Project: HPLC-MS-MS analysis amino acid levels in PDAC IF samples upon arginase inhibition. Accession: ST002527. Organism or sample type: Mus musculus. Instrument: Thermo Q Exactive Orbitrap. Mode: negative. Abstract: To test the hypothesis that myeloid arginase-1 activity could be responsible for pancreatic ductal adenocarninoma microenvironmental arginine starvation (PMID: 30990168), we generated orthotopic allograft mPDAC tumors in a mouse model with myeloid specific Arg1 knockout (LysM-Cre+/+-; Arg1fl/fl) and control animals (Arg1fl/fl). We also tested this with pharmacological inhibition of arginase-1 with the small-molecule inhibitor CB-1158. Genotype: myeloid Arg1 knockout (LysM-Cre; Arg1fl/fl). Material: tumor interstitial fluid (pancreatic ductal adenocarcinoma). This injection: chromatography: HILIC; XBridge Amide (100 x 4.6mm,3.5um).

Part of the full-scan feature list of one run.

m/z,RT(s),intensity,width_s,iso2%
268.1036,511,4.6e4,8,-
116.0254,511,3.6e4,23,-
185.0932,511,3.3e4,7,-
403.3073,511,2.5e4,10,-
146.0823,512,5.2e5,11,-
170.0435,512,5.1e5,11,-
197.0551,512,4.7e5,18,-
186.0174,512,3.3e5,11,-
194.9778,512,9.7e4,18,-
130.9573,512,7.1e4,30,-
203.9948,512,6.1e4,8,-
249.1453,512,5.6e4,8,-
261.0641,512,5.5e4,7,-
195.0821,512,4.6e4,13,-
190.0246,512,4.5e4,10,-
250.1295,512,3.2e4,6,-
115.0209,512,3.1e4,9,-
212.0653,514,4.4e5,11,-
228.0392,514,3.4e5,10,-
177.0406,514,3.0e5,13,-
298.1143,514,2.5e5,7,-
166.0389,514,2.2e5,10,-
299.0876,514,1.5e5,8,-
196.0745,514,1.3e5,10,-
283.1135,514,1.3e5,7,-
188.0207,514,1.2e5,10,-
365.1360,514,1.1e5,8,-
265.0748,514,1.0e5,34,-
91.0442,514,9.4e4,13,-
310.1254,514,8.4e4,9,-
184.0282,514,8.3e4,11,-
253.0500,514,6.9e4,13,-
155.0463,514,6.1e4,17,-
160.0253,514,4.9e4,7,-
205.0716,514,4.6e4,8,-
243.0620,514,4.1e4,10,-
86.0252,514,4.1e4,21,-
127.9992,514,4.0e4,10,-
241.0919,514,3.6e4,7,-
261.0725,514,3.3e4,8,-
226.0120,514,3.2e4,6,-
261.1314,515,2.5e5,8,-
291.1674,515,1.5e5,8,-
303.1247,515,1.5e5,7,-
310.0780,515,1.2e5,6,-
143.0717,515,1.2e5,102,-
168.0359,515,1.0e5,7,-
321.0495,515,7.8e4,14,-
365.1160,515,6.9e4,7,-
169.8775,515,5.8e4,11,-
180.0878,515,5.4e4,35,-
253.0565,515,5.4e4,8,-
269.2121,515,5.1e4,65,-
166.0146,515,4.3e4,13,-
220.0940,515,3.7e4,7,-
120.0166,515,2.7e4,8,-
89.4170,516,1.1e5,8,-
131.0592,516,1.1e5,11,-
216.0278,516,8.5e4,11,-
167.8776,516,5.9e4,40,-
61.0203,516,4.9e4,17,-
192.1037,516,4.5e4,19,-
249.1206,516,4.3e4,6,-
345.1436,518,3.6e5,8,-
122.0582,518,3.6e5,16,-
306.0766,518,3.1e5,14,-
72.0092,518,2.0e5,14,-
398.1202,518,1.9e5,13,-
89.0375,518,1.7e5,8,-
200.0540,518,1.4e5,13,-
131.0462,518,1.4e5,11,-
205.0645,518,8.3e4,14,-
254.1311,518,4.8e4,6,-
452.1542,518,4.6e4,10,-
91.0505,518,3.6e4,17,-
138.0195,518,2.9e4,11,-
292.0857,518,2.8e4,6,-
77.0287,519,6.4e5,8,-
380.1647,519,3.2e5,11,-
279.2329,519,2.4e5,135,-
89.0015,519,2.3e5,17,-
75.0130,519,1.2e5,13,-
122.0644,519,1.1e5,11,-
119.0482,519,6.1e4,14,-
146.0242,519,5.6e4,11,-
88.2128,519,4.0e4,11,-
131.0845,519,3.1e4,10,-
375.1542,521,6.4e5,11,-
346.1276,521,4.9e5,13,-
133.0067,521,3.8e5,14,-
133.0048,521,2.1e5,22,-
133.0239,521,1.9e5,14,-
414.0943,521,1.9e5,14,-
133.3343,521,1.8e5,16,-
118.0544,521,1.3e5,30,-
319.0913,521,7.2e4,9,-
146.0395,522,6.4e5,7,-
324.0939,522,5.5e5,11,-
132.9965,522,3.5e5,10,-
133.1753,522,2.6e5,20,-
